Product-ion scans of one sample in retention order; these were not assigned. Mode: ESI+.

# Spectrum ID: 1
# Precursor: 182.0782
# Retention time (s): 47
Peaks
105.033 (54.2)
113.963 (48.6)
121.064 (25.9)
123.041 (31.1)
148.080 (32.5)
159.971 (98.1)
160.940 (29.7)
160.971 (26.4)
177.976 (69.8)
182.075 (100.0)
$$$$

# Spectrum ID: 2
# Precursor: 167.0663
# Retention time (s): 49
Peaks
105.034 (9.4)
121.057 (5.7)
143.994 (5.5)
149.060 (6.2)
156.945 (5.4)
161.936 (2.3)
162.009 (11.6)
162.139 (3.8)
167.068 (100.0)
$$$$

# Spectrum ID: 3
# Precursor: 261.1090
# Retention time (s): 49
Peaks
95.009 (3.4)
104.069 (4.1)
139.883 (3.2)
160.054 (3.7)
165.090 (3.7)
189.054 (5.3)
203.056 (4.8)
225.125 (3.0)
233.075 (4.4)
261.108 (100.0)
$$$$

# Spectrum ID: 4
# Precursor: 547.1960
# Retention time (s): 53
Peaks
113.959 (3.1)
233.075 (11.7)
234.078 (3.4)
234.131 (3.2)
336.895 (3.3)
337.106 (100.0)
338.111 (21.2)
$$$$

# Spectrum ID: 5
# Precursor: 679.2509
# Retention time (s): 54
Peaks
337.103 (48.0)
338.110 (10.0)
365.133 (100.0)
366.137 (22.0)
367.075 (3.4)
367.143 (7.4)
$$$$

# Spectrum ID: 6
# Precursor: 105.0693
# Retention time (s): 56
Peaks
105.034 (47.4)
105.071 (100.0)
$$$$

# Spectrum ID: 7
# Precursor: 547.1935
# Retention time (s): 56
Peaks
199.103 (3.1)
233.076 (14.8)
273.061 (3.0)
337.026 (3.6)
337.105 (100.0)
338.104 (26.5)
$$$$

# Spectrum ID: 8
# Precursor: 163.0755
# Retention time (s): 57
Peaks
105.032 (19.0)
106.037 (8.7)
127.064 (11.3)
146.075 (10.6)
163.078 (100.0)
$$$$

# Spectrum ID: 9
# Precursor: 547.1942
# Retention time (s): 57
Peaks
233.077 (15.9)
336.995 (3.5)
337.101 (100.0)
338.108 (23.2)
339.099 (7.0)
$$$$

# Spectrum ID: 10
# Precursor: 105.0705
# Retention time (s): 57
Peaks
105.033 (100.0)
105.071 (34.2)
$$$$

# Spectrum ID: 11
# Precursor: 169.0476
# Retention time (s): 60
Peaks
107.094 (15.9)
120.057 (3.9)
125.046 (7.6)
125.060 (9.0)
125.097 (12.0)
150.992 (7.4)
169.046 (100.0)
$$$$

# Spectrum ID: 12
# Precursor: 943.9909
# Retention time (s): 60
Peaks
118.104 (7.6)
235.053 (10.1)
353.089 (7.8)
488.391 (13.3)
533.931 (7.4)
582.919 (7.8)
585.144 (10.2)
657.136 (9.3)
677.033 (9.1)
943.983 (100.0)
$$$$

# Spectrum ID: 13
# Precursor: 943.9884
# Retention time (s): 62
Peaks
221.064 (7.2)
326.850 (8.0)
329.921 (9.2)
459.937 (6.8)
499.960 (12.7)
740.834 (6.2)
833.119 (8.8)
932.886 (6.4)
940.752 (8.0)
943.997 (100.0)
$$$$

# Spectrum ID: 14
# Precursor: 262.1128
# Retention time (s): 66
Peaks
105.029 (61.0)
179.001 (67.0)
185.160 (100.0)
215.049 (56.0)
217.086 (57.0)
226.185 (76.0)
233.072 (66.0)
241.075 (66.0)
244.123 (57.0)
244.188 (82.0)
$$$$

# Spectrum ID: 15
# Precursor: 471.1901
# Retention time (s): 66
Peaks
233.086 (23.1)
235.092 (17.9)
261.106 (58.1)
262.115 (15.9)
275.179 (9.5)
337.100 (100.0)
338.108 (21.2)
339.056 (8.8)
371.172 (9.0)
393.118 (10.1)
$$$$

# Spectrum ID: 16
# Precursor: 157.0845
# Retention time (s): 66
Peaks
97.065 (7.8)
132.975 (7.8)
138.102 (5.6)
157.081 (100.0)
$$$$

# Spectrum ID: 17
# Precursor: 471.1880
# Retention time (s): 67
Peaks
157.072 (9.2)
233.079 (10.5)
239.019 (10.0)
248.105 (9.1)
261.107 (41.4)
262.110 (14.2)
336.958 (13.8)
337.102 (100.0)
338.100 (17.3)
339.105 (18.5)
$$$$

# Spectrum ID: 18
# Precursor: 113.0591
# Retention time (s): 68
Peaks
113.036 (11.9)
113.061 (100.0)
113.087 (13.8)
$$$$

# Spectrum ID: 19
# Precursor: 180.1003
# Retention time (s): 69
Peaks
105.008 (2.9)
105.074 (20.1)
106.074 (6.9)
133.018 (3.2)
137.086 (5.5)
180.099 (100.0)
$$$$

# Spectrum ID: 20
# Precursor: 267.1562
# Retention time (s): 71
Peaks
149.089 (7.5)
155.115 (12.1)
160.990 (13.1)
171.052 (4.0)
209.109 (7.9)
210.088 (9.2)
248.248 (11.2)
249.117 (8.8)
265.133 (4.2)
267.157 (100.0)
$$$$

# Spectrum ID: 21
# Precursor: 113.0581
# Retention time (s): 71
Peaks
113.009 (12.6)
113.060 (100.0)
113.125 (3.4)
$$$$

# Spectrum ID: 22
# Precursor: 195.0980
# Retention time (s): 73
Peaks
172.979 (12.3)
195.101 (100.0)
$$$$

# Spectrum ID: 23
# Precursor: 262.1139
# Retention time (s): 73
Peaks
106.037 (100.0)
170.977 (41.7)
184.172 (43.3)
188.131 (38.3)
190.146 (78.4)
197.049 (53.3)
243.048 (38.3)
244.154 (100.0)
259.097 (58.4)
$$$$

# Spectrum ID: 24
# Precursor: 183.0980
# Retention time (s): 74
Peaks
101.024 (4.8)
113.969 (4.3)
141.937 (3.8)
141.952 (2.9)
159.944 (7.5)
159.963 (3.0)
164.071 (5.6)
165.046 (3.0)
165.077 (4.4)
183.098 (100.0)
$$$$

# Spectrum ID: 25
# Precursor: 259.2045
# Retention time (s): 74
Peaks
139.053 (56.6)
142.180 (75.9)
153.084 (65.1)
184.166 (60.2)
190.149 (42.2)
214.031 (78.3)
223.076 (27.7)
225.119 (83.1)
242.172 (100.0)
251.077 (56.6)
$$$$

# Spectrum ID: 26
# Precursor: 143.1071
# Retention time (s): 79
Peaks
79.040 (10.5)
95.060 (15.7)
96.066 (5.2)
107.083 (8.3)
125.094 (49.0)
143.105 (100.0)
$$$$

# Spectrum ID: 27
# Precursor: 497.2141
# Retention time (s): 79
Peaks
137.059 (3.1)
337.055 (13.1)
337.106 (100.0)
338.032 (3.1)
338.110 (29.2)
365.123 (3.2)
$$$$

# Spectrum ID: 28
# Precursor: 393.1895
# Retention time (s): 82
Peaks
113.131 (5.3)
180.088 (5.9)
183.097 (9.0)
233.034 (16.7)
233.079 (100.0)
234.082 (19.6)
235.087 (5.5)
347.190 (7.2)
359.169 (5.6)
391.188 (5.5)
$$$$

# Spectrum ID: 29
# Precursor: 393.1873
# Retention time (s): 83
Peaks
95.054 (6.9)
183.104 (22.0)
199.062 (6.2)
207.052 (5.8)
223.062 (5.5)
232.993 (6.8)
233.035 (20.9)
233.081 (100.0)
234.089 (8.6)
235.085 (6.2)
$$$$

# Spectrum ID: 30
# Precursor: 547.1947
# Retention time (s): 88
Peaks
233.082 (12.3)
337.043 (6.5)
337.104 (100.0)
338.110 (16.3)
339.085 (4.0)
339.118 (3.9)
$$$$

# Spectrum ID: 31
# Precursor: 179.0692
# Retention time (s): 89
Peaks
93.070 (6.6)
137.047 (17.2)
145.042 (5.1)
162.074 (15.7)
163.018 (18.2)
179.068 (100.0)
$$$$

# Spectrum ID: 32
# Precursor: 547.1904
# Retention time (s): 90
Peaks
233.082 (20.0)
337.103 (100.0)
338.056 (4.7)
338.105 (14.3)
$$$$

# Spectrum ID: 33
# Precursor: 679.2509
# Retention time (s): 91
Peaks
337.022 (4.5)
337.105 (62.3)
338.107 (19.8)
365.136 (100.0)
366.136 (21.2)
367.141 (7.0)
$$$$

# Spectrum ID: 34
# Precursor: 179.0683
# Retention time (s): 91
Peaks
108.987 (23.3)
131.996 (9.0)
138.033 (13.2)
179.065 (100.0)
$$$$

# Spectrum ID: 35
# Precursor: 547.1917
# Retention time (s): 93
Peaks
233.077 (12.5)
337.105 (100.0)
338.051 (3.3)
338.107 (21.6)
$$$$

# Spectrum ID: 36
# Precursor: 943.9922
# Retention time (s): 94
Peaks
326.068 (68.0)
405.034 (100.0)
413.918 (74.0)
454.927 (64.0)
531.019 (100.0)
722.941 (86.0)
735.310 (66.0)
759.130 (74.0)
768.232 (72.0)
824.455 (74.0)
$$$$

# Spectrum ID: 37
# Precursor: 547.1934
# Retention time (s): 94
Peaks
233.076 (17.2)
337.002 (3.8)
337.104 (100.0)
338.114 (21.1)
$$$$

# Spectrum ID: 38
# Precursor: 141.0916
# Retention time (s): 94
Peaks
95.081 (33.1)
97.048 (28.4)
97.065 (98.3)
107.081 (22.2)
123.083 (14.2)
141.093 (100.0)
$$$$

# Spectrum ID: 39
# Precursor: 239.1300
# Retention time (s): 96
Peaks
105.026 (27.2)
163.042 (26.3)
163.073 (100.0)
164.054 (21.9)
177.079 (13.6)
179.068 (17.5)
181.086 (20.6)
231.031 (19.3)
235.041 (5.7)
$$$$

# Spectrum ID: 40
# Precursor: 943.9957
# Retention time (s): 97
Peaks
233.068 (5.7)
517.043 (5.9)
597.976 (9.0)
670.188 (8.3)
680.199 (11.8)
680.737 (7.9)
737.933 (6.8)
740.924 (6.8)
788.975 (8.3)
944.005 (100.0)
$$$$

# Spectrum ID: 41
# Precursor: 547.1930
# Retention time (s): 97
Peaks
233.080 (15.6)
275.236 (3.9)
337.106 (100.0)
338.108 (24.1)
414.145 (3.2)
$$$$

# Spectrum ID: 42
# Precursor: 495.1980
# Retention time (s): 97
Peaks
149.062 (6.6)
337.056 (14.8)
337.107 (100.0)
338.100 (13.8)
$$$$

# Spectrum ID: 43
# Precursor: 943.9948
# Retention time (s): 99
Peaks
239.002 (8.4)
296.164 (8.4)
339.209 (7.9)
409.001 (8.9)
432.930 (11.6)
481.033 (6.8)
542.875 (10.3)
545.934 (5.4)
676.989 (6.2)
943.990 (100.0)
$$$$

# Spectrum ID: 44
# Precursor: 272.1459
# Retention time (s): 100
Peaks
103.127 (32.1)
105.026 (35.9)
136.086 (33.7)
169.032 (32.1)
172.064 (100.0)
226.128 (49.7)
226.150 (27.6)
243.109 (37.6)
256.182 (30.4)
272.148 (85.6)
$$$$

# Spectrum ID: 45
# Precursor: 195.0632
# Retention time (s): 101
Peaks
135.044 (6.9)
149.057 (6.4)
151.078 (8.7)
195.063 (100.0)
$$$$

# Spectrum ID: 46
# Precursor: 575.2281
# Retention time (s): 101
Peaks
195.807 (6.6)
233.071 (8.3)
261.111 (23.4)
335.183 (6.5)
337.101 (100.0)
338.102 (30.6)
365.130 (79.0)
366.065 (6.9)
366.134 (14.5)
367.150 (8.3)
$$$$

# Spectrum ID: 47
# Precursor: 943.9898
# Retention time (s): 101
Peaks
197.044 (9.2)
261.060 (10.4)
427.087 (11.9)
505.128 (7.0)
571.965 (6.1)
621.753 (9.0)
675.091 (5.9)
692.004 (6.6)
942.400 (5.3)
943.981 (100.0)
$$$$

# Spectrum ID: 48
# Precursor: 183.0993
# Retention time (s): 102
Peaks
95.088 (5.0)
123.109 (6.6)
131.973 (6.2)
137.099 (7.4)
159.969 (10.1)
164.084 (5.3)
165.076 (5.9)
166.036 (6.2)
177.978 (9.3)
183.097 (100.0)
$$$$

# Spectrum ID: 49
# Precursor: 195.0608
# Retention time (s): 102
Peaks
194.072 (16.1)
195.007 (15.1)
195.065 (100.0)
$$$$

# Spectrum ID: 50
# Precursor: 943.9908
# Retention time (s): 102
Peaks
200.037 (7.7)
255.134 (9.4)
267.144 (13.0)
274.907 (7.6)
658.002 (7.4)
663.341 (8.8)
719.043 (8.1)
758.067 (7.4)
892.341 (7.4)
943.986 (100.0)
$$$$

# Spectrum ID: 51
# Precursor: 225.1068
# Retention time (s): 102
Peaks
105.034 (55.1)
116.120 (100.0)
126.063 (76.8)
167.073 (60.9)
183.126 (78.3)
207.044 (47.8)
209.956 (26.1)
$$$$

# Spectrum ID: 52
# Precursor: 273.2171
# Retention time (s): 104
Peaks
86.097 (15.4)
98.079 (14.6)
142.085 (16.6)
158.995 (10.7)
172.034 (8.9)
172.053 (9.3)
197.040 (9.7)
232.997 (9.1)
263.016 (15.2)
273.215 (100.0)
$$$$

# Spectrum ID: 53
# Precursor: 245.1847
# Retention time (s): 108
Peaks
149.060 (13.0)
163.024 (11.2)
166.122 (11.9)
197.004 (9.9)
215.024 (8.1)
227.180 (8.1)
228.165 (28.3)
229.087 (7.6)
229.166 (7.9)
245.184 (100.0)
$$$$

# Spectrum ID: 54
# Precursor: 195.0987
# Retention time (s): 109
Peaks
76.891 (79.5)
101.104 (80.8)
105.032 (95.9)
149.100 (100.0)
152.945 (45.2)
$$$$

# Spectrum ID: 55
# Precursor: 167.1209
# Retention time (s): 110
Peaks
84.083 (100.0)
84.956 (47.9)
102.970 (52.1)
123.078 (58.3)
139.104 (57.3)
158.118 (46.9)
161.991 (54.2)
162.011 (45.8)
163.112 (42.7)
164.118 (46.9)
$$$$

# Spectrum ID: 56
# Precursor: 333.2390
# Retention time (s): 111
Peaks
149.061 (87.9)
150.066 (30.1)
167.064 (12.5)
184.142 (11.5)
193.029 (10.4)
211.071 (10.3)
238.175 (13.3)
255.218 (13.6)
284.990 (10.3)
333.239 (100.0)
$$$$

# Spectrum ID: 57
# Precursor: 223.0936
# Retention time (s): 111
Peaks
99.074 (8.3)
119.069 (10.3)
137.048 (7.7)
159.105 (9.4)
169.091 (5.4)
172.989 (8.6)
200.968 (6.3)
204.102 (6.4)
207.096 (9.4)
223.093 (100.0)
$$$$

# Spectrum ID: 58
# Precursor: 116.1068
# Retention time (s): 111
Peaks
115.075 (42.7)
115.103 (16.4)
116.032 (15.1)
116.055 (13.8)
116.108 (100.0)
$$$$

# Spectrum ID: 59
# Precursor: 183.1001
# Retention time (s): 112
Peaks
123.031 (8.5)
123.081 (8.0)
137.099 (18.3)
159.962 (6.9)
165.077 (20.4)
165.096 (10.3)
166.073 (8.4)
166.093 (8.4)
167.121 (9.0)
183.097 (100.0)
$$$$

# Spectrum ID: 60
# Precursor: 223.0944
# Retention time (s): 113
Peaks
91.059 (4.8)
136.108 (4.6)
165.075 (4.5)
205.086 (2.9)
206.082 (2.5)
207.100 (3.1)
223.091 (100.0)
$$$$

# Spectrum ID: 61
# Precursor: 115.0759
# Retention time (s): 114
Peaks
97.064 (100.0)
$$$$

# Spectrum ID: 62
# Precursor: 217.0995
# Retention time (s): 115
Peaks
95.088 (16.0)
105.024 (17.2)
116.070 (21.1)
130.123 (22.4)
152.147 (18.8)
165.067 (16.0)
172.133 (15.6)
183.098 (88.2)
195.042 (16.9)
217.103 (100.0)
$$$$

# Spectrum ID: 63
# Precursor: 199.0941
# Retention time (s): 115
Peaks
105.025 (15.5)
105.075 (6.7)
121.058 (13.7)
137.059 (10.8)
165.059 (11.7)
165.093 (8.6)
181.086 (24.3)
182.118 (4.7)
183.102 (34.8)
199.094 (100.0)
$$$$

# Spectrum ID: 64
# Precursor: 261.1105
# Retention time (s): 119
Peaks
144.105 (4.2)
191.061 (3.3)
201.097 (4.2)
214.135 (2.8)
221.049 (4.8)
243.152 (3.2)
244.157 (2.7)
252.101 (5.3)
259.183 (2.7)
261.111 (100.0)
$$$$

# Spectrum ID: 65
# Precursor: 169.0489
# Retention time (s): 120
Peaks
81.072 (3.7)
94.072 (2.9)
95.072 (3.0)
109.029 (6.0)
109.066 (4.6)
126.032 (10.8)
140.082 (3.7)
141.058 (13.4)
151.078 (6.1)
169.047 (100.0)
$$$$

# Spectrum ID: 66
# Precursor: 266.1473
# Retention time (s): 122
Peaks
97.064 (23.1)
175.022 (24.1)
175.078 (33.5)
175.105 (42.2)
187.112 (24.1)
201.106 (25.0)
203.109 (33.5)
229.127 (38.5)
247.132 (100.0)
266.148 (41.2)
$$$$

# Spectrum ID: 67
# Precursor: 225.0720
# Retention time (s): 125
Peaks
95.081 (18.6)
123.082 (12.7)
165.068 (13.5)
165.086 (15.1)
183.102 (14.3)
189.075 (14.3)
195.090 (14.0)
197.052 (19.7)
207.075 (12.7)
225.070 (100.0)
$$$$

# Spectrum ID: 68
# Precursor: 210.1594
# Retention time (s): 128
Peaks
95.059 (19.1)
105.032 (47.7)
149.030 (22.0)
149.058 (53.2)
164.135 (11.2)
165.107 (12.0)
165.142 (18.9)
193.100 (34.6)
193.132 (50.7)
210.160 (100.0)
$$$$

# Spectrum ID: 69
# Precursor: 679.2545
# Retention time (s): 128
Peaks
337.042 (3.9)
337.104 (46.6)
338.102 (12.6)
365.133 (100.0)
366.139 (21.4)
$$$$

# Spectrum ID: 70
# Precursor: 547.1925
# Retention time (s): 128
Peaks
233.079 (15.4)
235.062 (5.9)
303.085 (9.7)
337.016 (5.9)
337.103 (100.0)
338.053 (4.4)
338.107 (23.0)
339.092 (4.2)
365.139 (3.2)
$$$$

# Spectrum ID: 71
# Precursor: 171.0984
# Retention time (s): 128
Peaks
109.060 (12.7)
116.046 (9.9)
125.096 (19.8)
129.152 (19.5)
130.102 (16.5)
130.996 (8.9)
135.060 (10.1)
143.044 (9.6)
143.990 (16.2)
171.100 (100.0)
$$$$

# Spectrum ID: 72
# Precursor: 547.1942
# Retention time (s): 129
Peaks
153.058 (3.6)
185.083 (6.3)
232.972 (3.5)
233.076 (15.1)
234.079 (6.9)
336.987 (4.7)
337.101 (100.0)
338.107 (28.9)
339.109 (5.3)
526.999 (3.7)
$$$$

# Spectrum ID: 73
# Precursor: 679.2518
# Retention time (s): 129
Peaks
337.103 (68.5)
338.107 (12.9)
365.134 (100.0)
366.077 (3.4)
366.137 (21.4)
$$$$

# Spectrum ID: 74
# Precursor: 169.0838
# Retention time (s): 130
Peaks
109.100 (72.2)
114.054 (54.5)
123.081 (65.8)
129.979 (100.0)
141.051 (82.3)
142.051 (62.0)
157.038 (59.5)
157.977 (68.3)
$$$$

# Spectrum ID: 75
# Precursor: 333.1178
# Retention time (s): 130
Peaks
86.103 (9.1)
105.038 (11.6)
149.056 (100.0)
150.059 (31.5)
167.064 (18.0)
172.145 (12.9)
186.079 (9.8)
298.094 (10.5)
315.123 (10.1)
333.119 (39.4)
$$$$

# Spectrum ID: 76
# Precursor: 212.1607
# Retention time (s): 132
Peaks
95.052 (16.5)
99.046 (12.4)
105.018 (18.2)
105.031 (20.7)
116.063 (12.2)
143.990 (10.3)
149.058 (100.0)
150.062 (16.6)
163.076 (13.0)
194.127 (10.7)
$$$$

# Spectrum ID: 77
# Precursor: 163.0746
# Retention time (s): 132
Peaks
105.033 (37.8)
144.128 (9.9)
149.065 (9.5)
163.071 (100.0)
$$$$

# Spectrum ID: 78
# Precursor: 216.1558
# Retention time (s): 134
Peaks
121.066 (37.5)
139.076 (44.0)
156.130 (38.1)
161.078 (38.7)
175.049 (36.9)
187.091 (36.9)
197.115 (60.1)
198.141 (34.5)
199.098 (57.2)
200.158 (100.0)
$$$$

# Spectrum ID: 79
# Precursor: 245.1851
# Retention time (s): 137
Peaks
129.056 (13.9)
130.037 (14.9)
143.084 (11.7)
184.130 (18.5)
197.120 (13.1)
209.082 (11.9)
211.138 (31.9)
229.139 (13.3)
240.090 (13.3)
245.183 (100.0)
$$$$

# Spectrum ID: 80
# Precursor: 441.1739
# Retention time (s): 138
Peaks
112.011 (3.9)
224.170 (4.0)
233.080 (10.2)
237.105 (3.7)
239.067 (7.3)
251.120 (11.8)
252.073 (4.1)
282.072 (4.2)
385.148 (5.6)
441.174 (100.0)
$$$$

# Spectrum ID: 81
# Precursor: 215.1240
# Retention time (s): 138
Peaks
107.085 (13.4)
119.969 (18.8)
130.128 (13.9)
151.079 (24.5)
157.091 (16.8)
168.058 (15.3)
168.099 (14.1)
172.120 (18.8)
198.138 (19.3)
215.127 (100.0)
$$$$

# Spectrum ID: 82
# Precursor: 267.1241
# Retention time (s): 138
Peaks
121.035 (18.5)
139.077 (17.7)
149.096 (18.8)
184.101 (15.3)
220.063 (17.2)
227.204 (18.5)
236.135 (13.7)
251.196 (17.4)
253.985 (17.2)
267.127 (100.0)
$$$$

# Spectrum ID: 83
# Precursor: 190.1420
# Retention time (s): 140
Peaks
102.043 (22.2)
102.066 (14.7)
103.030 (12.7)
111.078 (11.0)
129.118 (23.3)
138.105 (12.1)
147.107 (11.6)
172.134 (11.9)
173.117 (10.5)
190.141 (100.0)
$$$$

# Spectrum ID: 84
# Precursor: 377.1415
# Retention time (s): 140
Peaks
98.066 (3.1)
149.054 (3.7)
160.814 (3.0)
199.061 (2.3)
222.043 (2.2)
273.069 (3.2)
319.134 (10.8)
320.131 (3.2)
375.214 (2.5)
377.141 (100.0)
$$$$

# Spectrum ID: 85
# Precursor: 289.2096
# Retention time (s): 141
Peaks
85.022 (32.9)
123.043 (44.5)
130.049 (41.9)
151.083 (29.9)
227.151 (29.5)
228.166 (29.1)
242.125 (32.9)
254.154 (38.0)
272.180 (100.0)
273.142 (30.3)
$$$$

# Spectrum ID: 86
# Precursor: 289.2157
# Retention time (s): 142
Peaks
116.073 (26.8)
129.064 (25.0)
130.051 (22.5)
148.067 (29.2)
199.053 (22.5)
228.163 (34.5)
229.041 (23.6)
229.192 (23.2)
272.143 (36.3)
289.212 (100.0)
$$$$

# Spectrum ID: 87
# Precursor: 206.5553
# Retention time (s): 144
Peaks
90.059 (15.9)
91.043 (35.0)
91.055 (38.9)
95.085 (24.8)
96.089 (22.4)
120.082 (15.4)
135.119 (15.6)
149.093 (18.9)
159.101 (47.8)
190.086 (100.0)
$$$$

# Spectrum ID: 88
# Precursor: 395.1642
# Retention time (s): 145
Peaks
209.043 (3.1)
209.078 (21.9)
211.084 (3.2)
393.096 (3.7)
393.204 (100.0)
$$$$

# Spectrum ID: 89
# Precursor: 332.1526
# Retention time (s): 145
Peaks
100.035 (7.5)
105.032 (9.0)
143.109 (10.0)
146.050 (20.3)
149.058 (100.0)
150.059 (8.9)
202.061 (10.1)
233.073 (7.9)
315.181 (8.0)
332.155 (22.9)
$$$$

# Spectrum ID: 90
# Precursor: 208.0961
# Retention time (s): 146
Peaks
90.058 (47.7)
91.052 (39.8)
128.105 (10.7)
135.105 (8.0)
167.059 (6.8)
189.103 (7.5)
189.155 (8.0)
190.081 (100.0)
190.121 (7.5)
191.099 (11.8)
$$$$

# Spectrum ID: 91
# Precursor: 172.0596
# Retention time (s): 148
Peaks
84.949 (15.2)
95.084 (26.3)
98.100 (15.5)
107.087 (19.9)
115.042 (14.8)
137.096 (16.8)
143.991 (13.9)
150.012 (20.5)
155.104 (49.2)
172.057 (100.0)
$$$$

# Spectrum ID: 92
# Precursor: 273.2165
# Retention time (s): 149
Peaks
155.106 (29.0)
160.980 (30.8)
168.106 (36.9)
172.127 (39.2)
221.075 (32.2)
227.174 (28.5)
237.095 (50.0)
255.126 (47.7)
256.188 (28.0)
273.216 (100.0)
$$$$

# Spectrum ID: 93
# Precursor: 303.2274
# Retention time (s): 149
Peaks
97.067 (11.0)
145.115 (9.1)
172.060 (9.1)
198.104 (8.5)
255.180 (16.4)
285.201 (9.3)
286.185 (12.6)
287.197 (8.6)
301.131 (14.6)
303.225 (100.0)
$$$$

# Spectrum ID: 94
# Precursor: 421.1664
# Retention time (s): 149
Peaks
220.143 (2.5)
233.079 (9.3)
237.103 (3.4)
268.086 (3.5)
305.145 (3.3)
363.166 (20.5)
364.167 (3.0)
365.167 (3.8)
403.133 (3.4)
421.168 (100.0)
$$$$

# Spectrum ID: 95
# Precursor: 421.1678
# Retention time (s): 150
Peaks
196.051 (6.3)
210.089 (7.4)
210.119 (9.7)
233.082 (28.4)
234.079 (9.8)
237.034 (6.7)
261.095 (6.5)
363.157 (11.2)
419.234 (13.0)
421.170 (100.0)
$$$$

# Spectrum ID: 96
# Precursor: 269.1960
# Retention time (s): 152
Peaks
97.029 (18.6)
112.078 (29.9)
163.118 (18.6)
184.123 (17.4)
190.108 (17.7)
204.081 (17.7)
251.084 (31.4)
253.087 (17.1)
267.122 (43.4)
269.199 (100.0)
$$$$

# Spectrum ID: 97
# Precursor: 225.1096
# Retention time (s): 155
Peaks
93.061 (9.0)
123.081 (8.4)
127.069 (11.7)
147.115 (8.8)
163.070 (9.5)
164.075 (14.8)
167.107 (8.7)
181.109 (7.9)
207.135 (8.4)
225.107 (100.0)
$$$$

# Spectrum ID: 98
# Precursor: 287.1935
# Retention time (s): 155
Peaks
102.050 (9.5)
143.112 (10.0)
172.063 (22.7)
174.052 (14.5)
174.075 (14.6)
242.175 (15.3)
247.088 (11.6)
249.126 (9.8)
268.154 (23.2)
287.196 (100.0)
$$$$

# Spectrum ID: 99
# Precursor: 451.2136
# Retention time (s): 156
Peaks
213.039 (5.8)
220.061 (6.8)
243.101 (9.7)
247.079 (5.8)
250.998 (5.4)
287.029 (5.9)
318.134 (5.7)
393.202 (7.1)
422.169 (6.0)
451.213 (100.0)
$$$$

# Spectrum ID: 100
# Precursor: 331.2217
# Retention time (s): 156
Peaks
113.095 (12.2)
149.059 (100.0)
150.048 (22.5)
244.153 (11.5)
261.115 (11.3)
285.216 (13.2)
312.185 (11.5)
315.124 (17.7)
329.197 (26.2)
329.249 (24.6)
$$$$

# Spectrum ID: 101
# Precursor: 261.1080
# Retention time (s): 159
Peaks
110.105 (4.7)
172.118 (5.0)
187.118 (5.9)
207.089 (4.9)
208.123 (5.4)
218.099 (6.7)
237.068 (5.5)
245.150 (5.8)
259.200 (21.8)
261.111 (100.0)
$$$$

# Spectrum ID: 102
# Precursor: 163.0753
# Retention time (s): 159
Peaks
105.034 (65.7)
106.940 (3.0)
135.077 (7.4)
163.073 (100.0)
$$$$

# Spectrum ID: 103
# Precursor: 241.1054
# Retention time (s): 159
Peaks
96.075 (37.9)
98.069 (35.2)
99.081 (37.9)
109.057 (34.1)
113.089 (36.8)
163.114 (32.4)
164.080 (100.0)
173.119 (39.0)
183.108 (31.3)
227.052 (35.7)
$$$$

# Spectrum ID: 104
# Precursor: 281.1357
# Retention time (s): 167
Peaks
95.085 (64.7)
98.901 (65.6)
172.043 (66.4)
181.042 (65.6)
183.099 (81.5)
213.151 (57.1)
222.157 (89.9)
233.070 (54.6)
239.055 (58.8)
245.115 (100.0)
$$$$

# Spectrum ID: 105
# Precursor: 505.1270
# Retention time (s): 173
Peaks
181.056 (13.8)
227.053 (15.3)
265.135 (14.2)
267.157 (38.2)
268.154 (11.2)
275.056 (10.9)
301.096 (11.2)
340.112 (11.5)
503.339 (15.1)
505.124 (100.0)
$$$$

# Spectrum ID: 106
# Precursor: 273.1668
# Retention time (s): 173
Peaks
91.052 (7.0)
109.077 (5.9)
154.113 (6.7)
170.090 (7.5)
172.107 (9.1)
201.072 (6.4)
215.015 (5.9)
221.073 (6.0)
271.108 (6.2)
273.165 (100.0)
$$$$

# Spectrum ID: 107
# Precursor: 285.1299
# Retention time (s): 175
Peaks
96.020 (8.8)
112.091 (26.6)
124.115 (8.1)
199.095 (8.4)
264.028 (9.3)
270.165 (11.6)
283.115 (59.5)
283.173 (8.6)
283.209 (49.9)
285.129 (100.0)
$$$$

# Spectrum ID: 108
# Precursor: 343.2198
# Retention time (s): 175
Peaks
105.033 (24.3)
163.074 (100.0)
164.079 (8.3)
172.135 (4.2)
181.046 (11.9)
185.116 (5.9)
299.230 (14.2)
341.162 (5.0)
341.205 (6.1)
343.220 (14.8)
$$$$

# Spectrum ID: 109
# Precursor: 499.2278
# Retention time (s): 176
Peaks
181.050 (6.8)
185.120 (6.7)
267.156 (11.1)
268.163 (3.4)
283.114 (5.8)
337.018 (4.7)
337.104 (100.0)
338.110 (20.1)
343.104 (3.2)
$$$$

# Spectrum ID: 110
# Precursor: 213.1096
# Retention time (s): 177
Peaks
100.040 (12.7)
108.057 (17.3)
112.086 (25.1)
150.060 (12.5)
167.067 (12.5)
167.110 (13.5)
195.042 (12.3)
195.104 (12.1)
197.111 (18.1)
213.111 (100.0)
$$$$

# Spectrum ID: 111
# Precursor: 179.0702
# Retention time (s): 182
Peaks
105.035 (19.1)
119.046 (11.9)
131.070 (8.1)
135.078 (11.8)
147.042 (11.9)
161.062 (22.4)
161.089 (9.1)
163.134 (19.5)
164.141 (8.8)
179.067 (100.0)
$$$$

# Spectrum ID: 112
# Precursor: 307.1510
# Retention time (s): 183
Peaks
82.997 (3.4)
109.099 (3.1)
163.044 (2.9)
203.117 (3.1)
245.085 (2.9)
261.131 (3.2)
289.157 (3.0)
305.101 (3.0)
305.138 (4.2)
307.152 (100.0)
$$$$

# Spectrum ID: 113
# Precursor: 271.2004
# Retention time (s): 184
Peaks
113.114 (24.9)
149.063 (24.3)
155.103 (31.2)
209.032 (24.0)
211.094 (31.2)
227.203 (79.3)
227.216 (100.0)
253.136 (28.2)
254.140 (22.9)
271.198 (56.9)
$$$$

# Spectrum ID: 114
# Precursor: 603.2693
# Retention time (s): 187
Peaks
181.048 (8.0)
227.054 (17.3)
237.044 (6.5)
245.064 (12.3)
255.077 (10.3)
263.082 (39.6)
337.107 (11.3)
365.141 (18.8)
415.163 (100.0)
416.163 (25.5)
$$$$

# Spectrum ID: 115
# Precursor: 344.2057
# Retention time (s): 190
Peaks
100.074 (6.0)
105.033 (9.7)
154.126 (8.9)
163.049 (7.6)
163.075 (54.1)
164.079 (5.9)
172.133 (83.5)
173.138 (7.7)
184.094 (9.3)
344.206 (100.0)
$$$$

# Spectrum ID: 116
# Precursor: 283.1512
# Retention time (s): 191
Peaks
87.045 (7.0)
112.023 (5.2)
169.081 (8.1)
188.109 (5.4)
206.163 (7.0)
236.206 (5.8)
252.174 (9.1)
261.045 (8.2)
281.134 (6.9)
283.149 (100.0)
$$$$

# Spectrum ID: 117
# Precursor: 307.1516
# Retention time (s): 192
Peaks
98.096 (7.7)
130.089 (8.0)
137.099 (7.5)
209.118 (7.7)
235.190 (11.2)
273.152 (7.5)
288.167 (9.0)
289.154 (9.3)
291.193 (8.3)
307.152 (100.0)
$$$$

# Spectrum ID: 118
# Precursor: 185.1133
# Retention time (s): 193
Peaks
93.067 (6.7)
97.987 (7.2)
101.016 (6.2)
121.103 (7.2)
143.095 (7.6)
155.061 (7.2)
168.092 (6.9)
168.991 (6.5)
179.975 (7.2)
185.112 (100.0)
$$$$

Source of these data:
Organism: Homo sapiens
Acquired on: maXis
This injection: treatment: decomposition of donor body outdoors; method: reverse phase C18, positive ESI, maXis II; clinical group: deceased; extract: 80% methanol; material: skin swab
Study: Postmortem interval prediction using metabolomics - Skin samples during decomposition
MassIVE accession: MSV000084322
